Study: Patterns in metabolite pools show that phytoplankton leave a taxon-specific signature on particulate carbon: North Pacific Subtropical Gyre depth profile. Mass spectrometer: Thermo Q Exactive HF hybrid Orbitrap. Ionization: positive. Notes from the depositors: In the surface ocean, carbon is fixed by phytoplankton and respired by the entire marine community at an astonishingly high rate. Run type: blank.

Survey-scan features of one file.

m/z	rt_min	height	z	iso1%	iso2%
231.116	5.39	2.9e5	-	-	-
126.055	5.39	1.8e5	-	-	-
110.060	5.39	1.7e5	-	-	-
96.045	5.39	1.2e5	-	-	-
168.123	5.39	6.2e4	-	-	-
608.264	5.41	5.7e4	-	-	-
607.261	5.43	1.9e5	-	-	-
625.271	5.43	1.7e5	1	30	-
642.298	5.43	1.6e5	1	28	-
332.113	5.43	1.1e5	-	-	-
586.272	5.43	1.7e5	1	24	-
647.253	5.43	5.7e4	1	31	-
188.564	5.44	1.8e5	-	-	-
591.227	5.44	1.0e5	-	-	-
614.303	5.44	6.4e4	-	-	-
156.991	5.45	3.5e5	-	-	-
216.096	5.46	7.6e4	-	-	-
508.239	5.46	4.6e4	-	-	-
180.096	5.47	6.5e4	-	-	-
638.275	5.47	5.9e4	-	-	-
213.983	5.47	2.9e5	-	-	-
183.989	5.47	1.4e5	-	-	-
196.550	5.47	1.1e5	-	-	-
468.245	5.48	9.7e4	-	-	-
473.201	5.48	8.4e4	1	27	-
654.298	5.50	1.9e5	-	-	-
491.213	5.50	9.1e4	-	-	-
406.244	5.51	3.5e5	1	22	-
383.168	5.51	1.8e5	1	21	-
343.175	5.51	1.3e5	-	-	-
378.213	5.51	1.1e5	-	-	-
361.186	5.51	8.8e4	-	-	-
490.237	5.51	6.0e4	-	-	-
412.158	5.51	5.3e4	-	-	-
216.096	5.51	7.0e4	-	-	-
655.301	5.51	5.8e4	-	-	-
435.234	5.51	4.9e4	-	-	-
489.234	5.53	2.4e5	-	-	-
529.227	5.53	8.7e4	-	-	-
273.099	5.53	6.4e4	-	-	-
373.150	5.53	6.2e4	-	-	-
293.612	5.53	5.5e4	-	-	-
552.302	5.53	5.4e4	-	-	-
413.181	5.54	6.8e4	-	-	-
524.271	5.54	2.0e5	1	29	-
507.244	5.55	1.8e5	1	24	-
516.302	5.55	4.7e4	-	-	-
540.302	5.55	2.5e5	1	29	-
477.234	5.55	1.9e5	1	25	-
517.227	5.55	1.7e5	1	26	-
512.271	5.55	1.4e5	1	23	-
495.244	5.56	8.2e4	-	-	-
709.292	5.56	7.2e4	-	-	-
156.991	5.57	5.1e5	-	-	-
520.240	5.58	6.2e4	-	-	-
487.218	5.58	5.5e4	-	-	-
339.158	5.58	7.3e4	-	-	-
726.319	5.58	6.9e4	-	-	-
503.213	5.58	6.4e4	-	-	-
109.524	5.59	5.1e4	-	-	-
296.141	5.60	7.2e4	-	-	-
127.039	5.60	5.3e5	-	-	-
110.060	5.60	3.8e5	-	-	-
130.087	5.60	3.1e5	-	-	-
231.116	5.60	2.8e5	-	-	-
123.056	5.60	2.8e5	-	-	-
126.055	5.60	2.5e5	-	-	-
96.045	5.60	2.4e5	-	-	-
128.071	5.60	1.2e5	-	-	-
112.076	5.60	1.1e5	-	-	-
118.087	5.60	1.1e5	-	-	-
98.061	5.60	1.1e5	-	-	-
144.066	5.60	9.0e4	-	-	-
152.071	5.60	5.5e4	-	-	-
604.318	5.61	2.0e5	1	23	-
166.086	5.61	9.1e4	-	-	-
302.160	5.61	5.5e4	-	-	-
324.142	5.61	5.4e4	-	-	-
539.290	5.61	4.7e4	-	-	-
632.350	5.61	4.6e4	-	-	-
410.203	5.61	2.7e5	1	19	-
415.158	5.61	1.9e5	1	16	-
438.234	5.61	1.2e5	-	-	-
393.176	5.61	7.7e4	-	-	-
609.274	5.61	5.7e4	-	-	-
404.228	5.62	1.0e5	-	-	-
216.096	5.62	6.2e4	-	-	-
637.271	5.63	1.9e5	-	-	-
412.149	5.63	5.8e4	-	-	-
785.345	5.63	4.8e4	-	-	-
567.266	5.64	1.3e5	1	27	-
436.255	5.64	1.0e5	-	-	-
535.239	5.64	8.4e4	1	28	-
659.253	5.64	6.6e4	-	-	-
552.266	5.64	5.9e4	-	-	-
619.260	5.64	1.7e5	1	32	-
549.255	5.64	1.5e5	-	-	-
249.095	5.64	7.0e4	-	-	-
579.266	5.64	6.4e4	-	-	-
767.334	5.64	5.0e4	-	-	-
584.292	5.65	1.2e5	1	34	-
475.218	5.65	1.1e5	-	-	-
338.112	5.65	9.7e4	2	34	-
530.282	5.65	8.6e4	1	34	-
589.248	5.65	7.4e4	-	-	-
561.255	5.65	6.0e4	-	-	-
596.292	5.65	5.2e4	-	-	-
173.079	5.65	8.2e4	-	-	-
112.520	5.65	4.6e4	-	-	-
510.255	5.66	7.7e4	-	-	-
155.988	5.66	5.9e4	-	-	-
277.144	5.66	5.8e4	-	-	-
195.050	5.66	4.7e4	-	-	-
453.344	5.67	6.6e4	-	-	-
369.116	5.67	4.8e4	-	-	-
338.218	5.68	2.5e5	1	16	-
538.287	5.68	1.5e5	-	-	-
547.239	5.68	7.9e4	-	-	-
198.011	5.68	7.7e4	-	-	-
303.110	5.68	7.2e4	-	-	-
366.249	5.68	6.0e4	-	-	-
321.191	5.68	5.3e4	-	-	-
143.064	5.69	8.5e4	-	-	-
691.281	5.69	5.6e4	-	-	-
374.123	5.69	5.1e4	-	-	-
122.010	5.69	2.9e5	-	-	-
191.031	5.69	2.7e5	-	-	-
410.202	5.70	3.2e5	1	17	-
415.158	5.70	2.1e5	1	22	-
438.234	5.70	1.2e5	-	-	-
393.176	5.70	7.5e4	-	-	-
315.110	5.71	4.6e4	-	-	-
591.266	5.72	2.1e5	1	27	-
608.292	5.72	1.3e5	1	32	-
436.255	5.72	9.5e4	-	-	-
546.313	5.72	5.1e4	-	-	-
626.303	5.72	5.1e4	-	-	-
270.910	5.73	2.4e5	-	-	-
228.933	5.73	1.4e5	-	-	-
138.996	5.73	1.3e5	-	-	-
286.399	5.73	1.0e5	-	-	-
322.400	5.73	1.0e5	-	-	-
266.884	5.73	9.9e4	-	-	-
169.472	5.73	5.6e4	-	-	-
535.839	5.73	4.7e4	-	-	-
308.861	5.73	4.6e4	-	-	-
357.152	5.74	3.5e5	1	18	-
380.228	5.74	1.8e5	-	-	-
335.170	5.74	1.3e5	-	-	-
373.186	5.74	6.9e4	-	-	-
166.991	5.74	6.3e4	-	-	-
470.260	5.74	1.8e5	1	22	-
152.995	5.75	4.8e5	-	-	-
287.898	5.75	4.7e4	-	-	-
139.988	5.76	5.1e5	-	-	-
184.986	5.76	2.3e5	-	-	-
285.400	5.76	8.7e4	-	-	-
186.981	5.76	8.5e4	-	-	-
325.347	5.76	7.5e4	-	-	-
473.200	5.76	5.8e4	-	-	-
340.916	5.76	5.8e4	-	-	-
317.900	5.76	5.2e4	-	-	-
496.276	5.76	8.5e4	-	-	-
433.207	5.76	8.2e4	-	-	-
136.062	5.78	3.5e5	-	-	-
141.047	5.78	2.0e5	-	-	-
468.245	5.78	6.1e4	-	-	-
449.239	5.78	6.4e4	-	-	-
362.218	5.79	6.4e4	-	-	-
450.234	5.81	6.8e4	-	-	-
415.197	5.81	1.4e5	1	27	-
220.133	5.81	1.2e5	-	-	-
708.402	5.81	5.7e4	-	-	-
431.228	5.82	8.4e4	-	-	-
495.300	5.82	6.3e4	-	-	-
466.265	5.83	7.4e4	-	-	-
485.202	5.83	7.2e4	-	-	-
494.297	5.84	2.2e5	-	-	-
445.207	5.84	8.8e4	-	-	-
240.139	5.84	5.2e4	-	-	-
188.564	5.85	2.0e5	-	-	-
492.281	5.85	1.7e5	1	24	-
471.221	5.85	9.7e4	1	31	-
501.234	5.85	7.2e4	-	-	-
635.290	5.85	6.3e4	-	-	-
480.245	5.85	5.2e4	-	-	-
494.260	5.85	1.7e5	1	23	-
274.090	5.85	8.9e4	-	-	-
503.249	5.85	6.9e4	-	-	-
464.250	5.85	6.0e4	-	-	-
353.160	5.86	9.2e4	-	-	-
416.228	5.86	1.2e5	1	24	-
189.060	5.86	6.5e4	-	-	-
478.265	5.87	1.9e5	-	-	-
205.047	5.87	5.1e4	-	-	-
207.143	5.87	4.8e4	-	-	-
362.254	5.87	4.9e4	-	-	-
455.189	5.88	1.0e5	-	-	-
665.302	5.89	4.7e5	1	35	8
700.340	5.89	3.7e5	1	37	8
